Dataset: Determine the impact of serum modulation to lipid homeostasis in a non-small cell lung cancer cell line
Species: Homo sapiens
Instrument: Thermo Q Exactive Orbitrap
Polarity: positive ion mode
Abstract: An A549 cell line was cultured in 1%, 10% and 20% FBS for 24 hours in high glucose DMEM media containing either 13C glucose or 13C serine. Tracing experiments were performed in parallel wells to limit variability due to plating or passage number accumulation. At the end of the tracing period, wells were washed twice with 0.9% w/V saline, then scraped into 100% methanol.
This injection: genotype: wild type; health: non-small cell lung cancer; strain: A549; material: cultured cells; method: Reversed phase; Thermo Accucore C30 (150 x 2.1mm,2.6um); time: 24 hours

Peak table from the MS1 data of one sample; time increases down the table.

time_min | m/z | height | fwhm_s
18.30 | 723.661 | 2.1e5 | 10
18.30 | 738.539 | 1.3e5 | 21
18.30 | 343.295 | 1.2e5 | 73
18.30 | 703.536 | 1.1e5 | 5
18.30 | 424.362 | 8.2e4 | 12
18.30 | 844.222 | 8.1e4 | 8
18.30 | 223.096 | 9.7e4 | 20
18.30 | 292.132 | 9.2e4 | 10
18.30 | 362.216 | 8.8e4 | 13
18.30 | 604.347 | 8.4e4 | 17
18.30 | 450.232 | 8.3e4 | 32
18.30 | 531.407 | 7.5e4 | 7
18.30 | 403.232 | 6.6e4 | 10
18.31 | 821.636 | 2.9e5 | 10
18.31 | 785.606 | 2.9e5 | 5
18.31 | 803.615 | 1.7e5 | 8
18.31 | 596.565 | 1.6e5 | 6
18.31 | 248.058 | 1.3e5 | 69
18.31 | 285.184 | 1.3e5 | 119
18.31 | 827.655 | 1.2e5 | 13
18.31 | 733.623 | 1.1e5 | 9
18.31 | 609.523 | 1.1e5 | 6
18.31 | 322.174 | 9.4e4 | 15
18.31 | 542.390 | 8.8e4 | 3
18.31 | 287.200 | 8.2e4 | 3
18.31 | 694.326 | 7.3e4 | 6
18.32 | 819.629 | 2.3e5 | 13
18.32 | 825.649 | 2.3e5 | 14
18.32 | 371.326 | 1.3e5 | 25
18.32 | 334.185 | 9.4e4 | 11
18.32 | 1036.259 | 8.0e4 | 8
18.32 | 310.143 | 7.9e4 | 6
18.32 | 269.153 | 7.3e4 | 8
18.32 | 301.179 | 7.1e4 | 9
18.32 | 304.248 | 6.5e4 | 8
18.33 | 794.506 | 2.0e5 | 8
18.33 | 776.538 | 1.9e5 | 8
18.33 | 797.517 | 1.0e5 | 6
18.33 | 587.549 | 7.5e4 | 3
18.33 | 783.561 | 7.4e4 | 4
18.33 | 763.414 | 6.9e4 | 10
18.34 | 731.618 | 1.5e5 | 8
18.34 | 416.372 | 1.1e5 | 14
18.34 | 505.508 | 8.9e4 | 18
18.34 | 393.297 | 7.2e4 | 14
18.34 | 384.193 | 7.2e4 | 5
18.34 | 364.232 | 7.0e4 | 3
18.35 | 985.881 | 1.2e5 | 5
18.35 | 434.169 | 7.0e4 | 6
18.36 | 939.820 | 2.8e5 | 8
18.36 | 603.533 | 1.1e5 | 6
18.36 | 791.574 | 1.0e5 | 5
18.36 | 977.775 | 7.0e4 | 3
18.37 | 652.144 | 2.3e5 | 11
18.37 | 522.506 | 1.0e5 | 29
18.37 | 268.978 | 1.0e5 | 5
18.37 | 817.589 | 8.0e4 | 4
18.38 | 984.878 | 1.9e5 | 5
18.38 | 669.176 | 9.7e4 | 5
18.38 | 322.294 | 6.8e4 | 5
18.39 | 359.027 | 2.7e5 | 9
18.39 | 940.823 | 2.1e5 | 8
18.39 | 560.500 | 2.1e5 | 5
18.39 | 401.074 | 2.0e5 | 6
18.39 | 653.140 | 1.8e5 | 7
18.39 | 849.650 | 1.6e5 | 6
18.39 | 851.661 | 1.2e5 | 19
18.39 | 667.174 | 9.9e4 | 4
18.40 | 520.507 | 2.9e5 | 5
18.40 | 725.596 | 2.1e5 | 13
18.40 | 790.570 | 1.9e5 | 9
18.40 | 818.626 | 1.5e5 | 13
18.40 | 489.145 | 1.3e5 | 6
18.40 | 600.467 | 1.2e5 | 22
18.40 | 512.415 | 1.1e5 | 76
18.40 | 250.037 | 9.8e4 | 11
18.41 | 740.556 | 2.7e5 | 11
18.41 | 548.466 | 2.3e5 | 11
18.41 | 816.587 | 2.1e5 | 9
18.41 | 856.581 | 2.0e5 | 9
18.41 | 845.634 | 1.8e5 | 5
18.41 | 548.552 | 1.3e5 | 3
18.41 | 645.272 | 1.2e5 | 11
18.41 | 489.055 | 1.1e5 | 7
18.41 | 907.258 | 1.1e5 | 11
18.42 | 780.589 | 2.1e5 | 8
18.42 | 782.635 | 1.9e5 | 10
18.42 | 665.582 | 1.6e5 | 7
18.42 | 906.603 | 1.3e5 | 5
18.42 | 285.099 | 1.2e5 | 17
18.42 | 382.043 | 1.2e5 | 7
18.43 | 847.642 | 2.4e5 | 7
18.43 | 954.830 | 1.8e5 | 9
18.43 | 430.087 | 1.7e5 | 10
18.43 | 724.594 | 1.5e5 | 11
18.43 | 241.101 | 9.5e4 | 10
18.43 | 496.274 | 9.1e4 | 7
18.44 | 728.607 | 2.7e5 | 11
18.44 | 820.618 | 2.5e5 | 11
18.44 | 726.600 | 2.3e5 | 9
18.44 | 906.257 | 1.4e5 | 19
18.44 | 844.632 | 1.3e5 | 6
18.44 | 762.216 | 9.8e4 | 10
18.45 | 703.535 | 2.7e5 | 7
18.45 | 867.542 | 1.7e5 | 14
18.45 | 690.197 | 1.6e5 | 7
18.45 | 556.441 | 1.4e5 | 86
18.45 | 826.616 | 1.4e5 | 10
18.45 | 388.393 | 1.3e5 | 146
18.45 | 866.642 | 1.3e5 | 5
18.45 | 778.229 | 9.9e4 | 5
18.46 | 854.566 | 1.7e5 | 11
18.46 | 805.561 | 1.6e5 | 7
18.46 | 1160.391 | 1.4e5 | 6
18.46 | 702.533 | 1.4e5 | 8
18.46 | 852.560 | 1.3e5 | 6
18.46 | 342.107 | 1.2e5 | 6
18.46 | 538.144 | 1.1e5 | 6
18.46 | 804.487 | 1.0e5 | 7
18.47 | 739.630 | 1.8e5 | 6
18.47 | 1157.380 | 1.8e5 | 5
18.47 | 755.567 | 1.8e5 | 5
18.47 | 741.638 | 1.7e5 | 3
18.47 | 776.087 | 1.7e5 | 7
18.47 | 782.107 | 1.6e5 | 5
18.47 | 552.273 | 1.3e5 | 82
18.47 | 338.143 | 1.2e5 | 20
18.48 | 784.068 | 2.5e5 | 6
18.48 | 777.090 | 2.5e5 | 7
18.48 | 807.647 | 1.8e5 | 13
18.48 | 1172.388 | 1.8e5 | 5
18.48 | 859.585 | 1.5e5 | 8
18.48 | 809.654 | 1.4e5 | 6
18.48 | 845.643 | 1.4e5 | 6
18.48 | 220.838 | 1.4e5 | 5
18.48 | 793.098 | 1.3e5 | 3
18.49 | 825.613 | 2.8e5 | 8
18.49 | 853.561 | 2.7e5 | 11
18.49 | 821.622 | 2.5e5 | 7
18.49 | 851.556 | 2.1e5 | 13
18.49 | 772.073 | 2.0e5 | 7
18.49 | 841.527 | 1.7e5 | 5
18.49 | 1168.875 | 1.6e5 | 5
18.49 | 797.076 | 1.5e5 | 9
18.49 | 1153.363 | 1.3e5 | 4
18.49 | 503.106 | 1.1e5 | 5
18.50 | 810.582 | 2.8e5 | 3
18.50 | 789.086 | 1.9e5 | 6
18.50 | 843.636 | 1.7e5 | 21
18.50 | 790.090 | 1.7e5 | 7
18.50 | 1174.398 | 1.3e5 | 3
18.51 | 778.095 | 2.9e5 | 6
18.51 | 870.552 | 2.4e5 | 9
18.51 | 807.569 | 2.4e5 | 13
18.51 | 475.413 | 2.2e5 | 9
18.51 | 800.605 | 2.0e5 | 13
18.51 | 849.657 | 1.7e5 | 11
18.51 | 388.393 | 1.6e5 | 22
18.51 | 827.623 | 1.6e5 | 11
18.51 | 710.517 | 1.5e5 | 37
18.51 | 1158.385 | 1.4e5 | 3
18.51 | 1171.386 | 1.3e5 | 6
18.51 | 541.290 | 9.4e4 | 5
18.51 | 827.564 | 2.8e5 | 11
18.51 | 824.555 | 2.3e5 | 13
18.51 | 840.524 | 2.3e5 | 9
18.51 | 786.086 | 2.1e5 | 7
18.51 | 843.533 | 1.8e5 | 12
18.51 | 501.382 | 1.7e5 | 49
18.51 | 798.577 | 1.7e5 | 6
18.51 | 698.359 | 1.6e5 | 20
18.51 | 807.602 | 1.6e5 | 6
18.51 | 806.601 | 1.5e5 | 6
18.51 | 876.570 | 1.3e5 | 5
18.52 | 741.553 | 2.1e5 | 8
18.52 | 1226.338 | 2.0e5 | 7
18.52 | 775.085 | 1.5e5 | 4
18.53 | 809.675 | 2.4e5 | 11
18.53 | 848.628 | 2.0e5 | 20
18.53 | 783.068 | 2.0e5 | 8
18.53 | 712.337 | 1.9e5 | 25
18.53 | 824.614 | 1.8e5 | 11
18.53 | 630.331 | 1.4e5 | 25
18.53 | 985.254 | 1.2e5 | 3
18.53 | 686.438 | 9.7e4 | 6
18.54 | 922.288 | 2.2e5 | 6
18.54 | 411.361 | 1.5e5 | 14
18.54 | 801.325 | 1.4e5 | 4
18.54 | 626.659 | 1.2e5 | 5
18.54 | 343.294 | 1.2e5 | 4
18.54 | 817.608 | 1.2e5 | 5
18.55 | 1097.634 | 1.8e5 | 5
18.55 | 813.688 | 1.4e5 | 10
18.55 | 723.510 | 1.1e5 | 11
18.56 | 209.080 | 1.2e5 | 5
18.56 | 1149.323 | 1.1e5 | 5
18.56 | 810.679 | 1.1e5 | 5
18.57 | 672.488 | 1.8e5 | 184
18.57 | 692.520 | 1.5e5 | 5
18.57 | 572.487 | 1.5e5 | 19
